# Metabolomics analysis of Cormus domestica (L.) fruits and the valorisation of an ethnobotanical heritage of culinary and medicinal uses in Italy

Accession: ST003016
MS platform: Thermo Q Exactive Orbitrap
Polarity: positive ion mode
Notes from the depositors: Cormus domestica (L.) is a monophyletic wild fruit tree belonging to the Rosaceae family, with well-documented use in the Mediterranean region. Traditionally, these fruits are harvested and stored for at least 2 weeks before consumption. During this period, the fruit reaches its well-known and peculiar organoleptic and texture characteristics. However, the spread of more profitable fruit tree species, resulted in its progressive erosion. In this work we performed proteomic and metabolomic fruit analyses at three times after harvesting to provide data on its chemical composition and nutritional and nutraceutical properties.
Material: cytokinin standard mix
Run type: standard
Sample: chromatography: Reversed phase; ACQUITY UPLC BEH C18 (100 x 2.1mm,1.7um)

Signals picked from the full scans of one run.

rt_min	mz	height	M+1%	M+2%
5.78	253.104	7.0e5	-	-
5.78	384.274	2.7e5	-	-
5.79	127.075	3.9e5	-	-
5.80	126.981	2.4e6	-	-
5.81	197.078	1.2e6	-	-
5.81	182.023	5.4e5	-	-
5.81	220.130	2.8e5	-	-
5.81	211.133	3.4e5	-	-
5.81	247.085	2.8e5	-	-
5.82	205.083	4.7e5	-	-
5.82	233.115	3.7e5	-	-
5.83	101.096	7.7e5	-	-
5.84	208.191	1.2e6	-	-
5.85	251.185	1.1e6	16	-
5.85	137.132	7.1e5	-	-
5.86	180.159	5.1e5	-	-
5.86	340.178	3.7e5	-	-
5.86	337.700	4.5e5	-	-
5.86	344.690	4.1e5	-	-
5.87	128.980	1.2e6	-	-
5.87	347.167	4.2e5	-	-
5.87	215.158	3.5e5	-	-
5.87	287.146	3.1e5	-	-
5.87	376.139	3.0e5	-	-
5.87	351.679	5.9e5	31	-
5.87	354.157	5.7e5	33	-
5.87	179.107	5.0e5	-	-
5.87	127.075	3.7e5	-	-
5.88	125.096	9.3e5	-	-
5.88	107.070	1.1e6	-	-
5.89	145.049	2.2e6	-	-
5.89	125.986	1.8e6	-	-
5.92	295.152	7.5e5	-	-
5.92	237.148	6.4e5	-	-
5.92	277.141	1.4e6	13	-
5.92	300.217	4.0e5	-	-
5.93	235.154	4.5e5	-	-
5.93	280.212	2.9e5	-	-
5.93	101.060	8.4e5	-	-
5.94	170.126	4.8e5	-	-
5.94	199.094	3.4e5	-	-
5.94	156.042	6.0e5	-	-
5.94	214.180	5.1e5	-	-
5.95	125.986	1.9e6	-	-
5.95	133.101	8.7e5	-	-
5.95	205.060	8.1e5	-	-
5.95	285.101	2.8e5	-	-
5.96	224.134	1.9e6	-	-
5.96	183.078	1.4e6	-	-
5.96	152.115	4.3e5	-	-
5.96	105.070	3.4e5	-	-
5.96	239.104	3.3e5	-	-
5.97	191.104	1.3e6	-	-
5.97	161.096	1.7e6	13	-
5.97	246.206	8.9e5	-	-
5.97	201.088	7.1e5	-	-
5.98	211.133	4.0e5	-	-
5.98	162.992	1.4e6	-	-
5.99	255.084	4.7e5	-	-
6.00	193.131	5.7e5	-	-
6.00	376.170	5.0e5	-	-
6.00	359.713	4.7e5	-	-
6.00	362.191	4.4e5	-	-
6.00	369.180	4.0e5	-	-
6.00	127.075	3.6e5	-	-
6.00	366.703	3.3e5	-	-
6.00	373.693	4.5e5	-	-
6.01	149.023	5.5e5	-	-
6.01	125.986	2.0e6	-	-
6.02	171.149	2.0e6	10	-
6.04	212.164	2.7e5	-	-
6.05	193.120	3.2e5	-	-
6.05	165.091	2.7e5	-	-
6.06	153.127	7.1e5	-	-
6.07	253.141	1.1e6	-	-
6.07	83.085	6.9e5	-	-
6.08	127.075	3.8e5	-	-
6.08	123.080	1.1e6	-	-
6.09	196.130	3.2e5	-	-
6.10	125.986	2.0e6	-	-
6.10	237.110	1.5e6	12	-
6.10	197.114	1.1e6	-	-
6.10	174.149	4.2e5	-	-
6.10	183.099	3.6e5	-	-
6.11	149.023	3.5e5	-	-
6.13	253.104	9.0e5	-	-
6.13	381.726	4.5e5	-	-
6.13	395.706	3.2e5	-	-
6.13	398.183	3.1e5	-	-
6.13	391.194	2.7e5	-	-
6.13	213.109	4.7e5	-	-
6.13	384.204	3.1e5	-	-
6.13	215.128	3.1e5	-	-
6.14	233.078	3.6e5	-	-
6.14	276.181	3.3e5	-	-
6.14	224.126	3.4e5	-	-
6.15	127.075	3.4e5	-	-
6.18	129.091	9.8e5	-	-
6.18	145.049	2.1e6	-	-
6.18	143.034	6.1e5	-	-
6.19	125.986	2.1e6	-	-
6.19	251.125	2.4e6	14	-
6.20	167.107	2.2e6	10	-
6.20	213.149	9.6e5	14	-
6.20	230.175	9.1e5	-	-
6.20	121.101	8.6e5	-	-
6.20	246.170	3.1e5	-	-
6.20	262.165	2.9e5	-	-
6.20	267.120	2.5e6	13	-
6.20	195.138	1.6e6	12	-
6.20	274.201	2.9e5	-	-
6.21	117.091	1.2e6	-	-
6.21	258.206	1.2e6	16	-
6.21	94.955	3.5e5	-	-
6.21	164.143	3.1e5	-	-
6.21	280.212	1.5e6	14	-
6.21	235.154	1.3e6	12	-
6.21	145.086	1.1e6	-	-
6.21	252.180	1.0e6	-	-
6.23	143.034	6.7e5	-	-
6.23	171.102	3.2e5	-	-
6.23	217.143	1.5e6	12	-
6.23	153.091	6.5e5	-	-
6.23	206.139	5.4e5	-	-
6.23	285.167	4.7e5	-	-
6.23	170.117	3.2e5	-	-
6.24	203.128	7.2e5	-	-
6.24	252.217	3.6e5	-	-
6.24	233.076	3.1e5	-	-
6.24	189.112	4.0e5	-	-
6.24	195.066	3.4e5	-	-
6.25	229.141	1.7e6	-	-
6.25	207.159	6.8e5	-	-
6.25	163.039	5.4e5	-	-
6.25	192.099	4.1e5	-	-
6.25	127.075	3.3e5	-	-
6.27	125.986	2.2e6	-	-
6.27	249.110	5.4e5	-	-
6.27	217.047	4.3e5	-	-
6.28	249.146	4.8e5	-	-
6.28	130.123	3.5e5	-	-
6.30	197.114	7.6e5	-	-
6.31	125.986	2.3e6	-	-
6.31	241.104	1.9e6	11	-
6.31	115.075	1.0e6	-	-
6.31	127.075	3.9e5	-	-
6.33	213.112	1.7e6	12	-
6.33	230.139	1.3e6	-	-
6.33	227.126	6.5e5	-	-
6.33	240.196	4.7e5	-	-
6.33	311.146	2.7e5	-	-
6.33	279.090	4.3e5	-	-
6.34	143.034	6.3e5	-	-
6.34	233.094	4.3e5	-	-
6.35	127.112	6.8e5	-	-
6.37	125.986	2.5e6	-	-
6.38	211.133	5.8e5	-	-
6.38	192.175	6.4e5	-	-
6.38	233.115	5.3e5	-	-
6.38	200.074	4.6e5	-	-
6.39	222.056	4.7e5	-	-
6.40	329.193	2.7e5	-	-
6.41	209.078	2.1e6	9	-
6.43	278.211	6.3e5	-	-
6.43	186.149	6.1e5	-	-
6.43	262.216	3.0e5	-	-
6.44	301.162	3.2e5	-	-
6.45	183.138	2.7e5	-	-
6.46	293.136	1.1e6	16	-
6.46	171.102	3.2e5	-	-
6.47	189.112	6.9e5	-	-
6.47	149.023	2.9e5	-	-
6.47	203.128	8.9e5	-	-
6.47	165.088	3.3e5	-	-
6.47	236.126	3.0e5	-	-
6.52	127.075	3.9e5	-	-
6.53	297.196	4.4e5	-	-
6.53	241.203	3.0e5	-	-
6.53	211.133	2.7e5	-	-
6.54	200.201	7.5e5	-	-
6.54	213.109	4.6e5	-	-
6.55	218.175	4.2e5	-	-
6.56	162.991	1.3e6	-	-
6.56	334.116	2.9e5	-	-
6.56	243.156	4.8e5	-	-
6.57	227.126	6.0e5	-	-
6.57	247.169	3.0e5	-	-
6.57	187.126	4.4e5	-	-
6.57	287.162	4.1e5	-	-
6.59	249.146	5.0e5	-	-
6.60	213.148	2.8e5	-	-
6.60	144.138	9.1e5	-	-
6.60	178.159	3.8e5	-	-
6.61	201.148	4.7e5	-	-
6.62	149.023	3.1e5	-	-
6.63	246.170	2.8e5	-	-
6.63	353.145	2.0e6	28	-
6.63	299.147	4.9e5	-	-
6.63	255.149	3.7e5	-	-
6.64	327.178	1.4e6	18	-
6.64	251.125	1.3e6	13	-
6.64	285.131	2.7e5	-	-
6.64	162.991	1.3e6	-	-
6.64	279.120	6.6e5	-	-
6.65	322.186	3.0e5	-	-
6.65	277.128	7.1e5	-	-
6.65	137.980	5.6e5	-	-
6.65	157.050	3.2e5	-	-
6.66	469.277	7.8e5	22	-
6.66	274.201	2.8e5	-	-
6.66	216.196	4.9e5	-	-
6.66	291.157	4.9e5	-	-
6.66	173.093	2.8e5	-	-
6.67	197.115	1.8e6	9	-
6.67	109.065	6.0e5	-	-
6.67	269.136	5.6e5	-	-
6.67	175.133	3.9e5	-	-
6.67	165.091	2.7e5	-	-
6.67	127.075	3.0e5	-	-
6.68	207.135	1.6e6	12	-
6.68	185.153	8.7e5	-	-
6.68	167.143	7.2e5	-	-
6.69	189.112	3.3e5	-	-
6.71	162.991	1.3e6	-	-
6.72	183.099	3.5e5	-	-
6.72	309.227	6.5e5	-	-
6.72	332.213	3.7e5	-	-
6.73	165.076	8.8e5	-	-
6.75	331.209	2.1e6	-	-
6.75	279.157	1.2e6	14	-
6.75	293.136	8.0e5	-	-
6.77	236.168	1.1e6	-	-
6.77	293.172	5.7e5	-	-
6.77	127.075	3.4e5	-	-
6.77	162.991	1.3e6	-	-
6.77	209.153	3.0e5	-	-
6.78	167.143	1.0e6	-	-
6.78	241.141	6.2e5	-	-
6.79	185.153	1.0e6	-	-
6.80	211.130	4.8e5	-	-
6.81	277.141	1.4e6	15	-
6.81	383.110	8.4e5	-	-
6.81	162.991	1.3e6	-	-
6.81	269.099	4.9e5	-	-
6.81	300.217	2.8e5	-	-
6.82	155.107	2.5e6	12	-
6.82	345.154	7.4e5	-	-
6.82	362.181	6.1e5	-	-
6.82	137.096	5.8e5	-	-
6.82	173.117	5.1e5	-	-
6.82	271.152	2.7e5	-	-
6.83	267.195	4.1e5	-	-
6.83	139.054	1.6e6	-	-
6.83	184.133	9.5e5	-	-
6.83	206.115	8.4e5	-	-
6.83	295.152	7.8e5	-	-
6.83	143.034	6.5e5	-	-
6.83	289.177	5.4e5	-	-
6.83	149.023	3.3e5	-	-
6.84	145.049	2.0e6	-	-
6.84	162.991	1.2e6	-	-
6.86	288.105	3.9e5	-	-
6.86	241.029	7.0e5	-	-
6.86	293.196	2.8e5	-	-
6.87	315.178	1.1e6	14	-
6.87	219.047	4.8e5	-	-
6.88	299.110	5.1e5	-	-
6.88	241.104	4.8e5	-	-
6.88	199.133	2.7e5	-	-
6.89	212.107	3.1e5	-	-
6.89	221.115	1.2e6	11	-
6.90	162.991	1.3e6	-	-
6.91	331.217	9.9e5	27	-
6.91	223.169	7.5e5	-	-
6.91	299.147	6.0e5	-	-
6.91	263.162	1.1e6	16	-
6.91	127.075	3.5e5	-	-
6.92	162.991	1.2e6	-	-
6.92	179.104	5.4e5	-	-
6.94	203.104	5.2e5	-	-
6.95	181.122	8.4e5	-	-
6.95	255.158	4.2e5	-	-
6.96	277.141	1.8e6	15	-
6.96	162.991	1.3e6	-	-
6.96	216.159	4.1e5	-	-
6.96	264.232	3.1e5	-	-
6.97	238.141	3.6e5	-	-
6.98	127.075	3.7e5	-	-
7.00	253.141	1.1e6	-	-
7.01	279.157	1.2e6	14	-
7.01	193.120	7.2e5	-	-
7.01	302.232	4.0e5	-	-
7.01	231.159	3.7e5	-	-
7.01	274.201	4.3e5	-	-
7.02	177.981	1.7e6	-	-
7.02	191.104	8.1e5	-	-
7.03	234.170	1.7e6	-	-
7.03	266.196	9.9e5	-	-
7.03	149.023	3.2e5	-	-
7.03	98.961	2.7e5	-	-
7.04	236.185	1.3e6	-	-
7.04	248.185	5.9e5	-	-
7.04	155.047	4.6e5	-	-
7.04	145.122	1.3e6	-	-
7.04	237.146	8.8e5	-	-
7.04	280.212	7.9e5	-	-
7.04	307.068	4.7e5	-	-
7.04	329.157	2.7e5	-	-
7.04	295.113	2.7e5	-	-
7.05	313.062	1.0e6	-	-
7.05	305.068	9.3e5	-	-
7.05	431.261	9.2e5	-	-
7.05	273.118	7.9e5	-	-
7.05	163.133	6.9e5	-	-
7.05	315.059	4.7e5	-	-
7.05	233.091	2.0e6	13	-
7.05	98.984	1.6e6	-	-
7.05	149.081	5.4e5	-	-
7.05	317.058	3.5e5	-	-
7.06	269.247	2.7e5	-	-
7.07	211.109	1.1e6	-	-
7.07	219.135	5.0e5	-	-
7.07	97.101	3.9e5	-	-
7.07	127.075	3.2e5	-	-
7.08	143.107	8.8e5	-	-
7.10	155.106	1.5e6	10	-
7.10	177.088	1.5e6	-	-
7.10	223.169	3.2e5	-	-
7.11	233.115	6.3e5	-	-
7.11	305.172	4.1e5	-	-
7.11	206.190	2.9e5	-	-
7.11	127.075	3.5e5	-	-
7.12	162.991	1.2e6	-	-
7.12	321.167	2.6e5	-	-
7.13	143.034	6.1e5	-	-
7.16	236.071	2.6e6	11	-
7.16	162.991	1.2e6	-	-
7.16	127.075	3.1e5	-	-
7.17	265.177	4.1e5	-	-
7.17	271.130	3.0e5	-	-
7.18	217.120	7.1e5	-	-
7.19	211.130	7.1e5	-	-
7.19	171.138	5.2e5	-	-
7.20	162.991	1.1e6	-	-
7.20	315.178	6.3e5	-	-
7.21	123.080	1.5e6	-	-
7.21	239.164	1.0e6	17	-
7.21	302.232	3.5e5	-	-
7.23	277.141	1.4e6	16	-
7.23	273.101	2.8e5	-	-
7.23	125.096	1.1e6	-	-
7.23	247.091	6.1e5	-	-
7.24	185.118	6.3e5	-	-
7.24	220.154	4.5e5	-	-
7.24	300.217	3.4e5	-	-
7.24	162.991	1.2e6	-	-
7.26	162.991	1.2e6	-	-
7.26	257.151	4.2e5	-	-
7.26	178.159	3.7e5	-	-
7.26	235.169	6.5e5	-	-
7.27	141.127	3.1e5	-	-
7.28	169.159	3.9e5	-	-
7.28	209.151	1.3e6	14	-
7.28	162.991	1.3e6	-	-
7.28	151.148	5.6e5	-	-
7.30	261.146	5.7e5	-	-
7.30	210.118	3.3e5	-	-
7.30	144.138	1.5e6	9	-
7.30	179.104	3.5e5	-	-
7.31	166.120	3.6e5	-	-
7.31	201.148	5.2e5	-	-
7.32	187.133	1.6e6	13	-
7.32	214.216	6.7e5	-	-
7.32	186.149	2.9e5	-	-
7.32	257.115	2.7e5	-	-
7.33	127.075	3.0e5	-	-
7.33	133.101	4.6e5	-	-
7.34	252.157	3.4e5	-	-
7.34	212.164	2.9e5	-	-
7.34	215.164	4.2e5	-	-
7.35	230.175	3.6e5	-	-
7.36	162.991	1.2e6	-	-
7.37	255.156	9.6e5	-	-
7.39	200.093	6.4e5	-	-
7.39	219.026	5.1e5	-	-
7.39	307.151	4.2e5	-	-
7.43	367.269	3.8e5	-	-
7.43	384.295	3.5e5	-	-
7.43	127.075	3.1e5	-	-
7.43	389.251	1.4e6	24	-
7.43	203.128	1.1e6	-	-
7.44	115.112	9.9e5	-	-
7.44	208.191	2.7e5	-	-
7.45	192.138	1.6e6	13	-
7.45	236.222	1.5e6	15	-
7.45	214.120	4.9e5	-	-
7.45	229.120	4.7e5	-	-
7.45	173.154	4.7e5	-	-
7.45	275.117	4.4e5	-	-
7.45	263.125	2.8e5	-	-
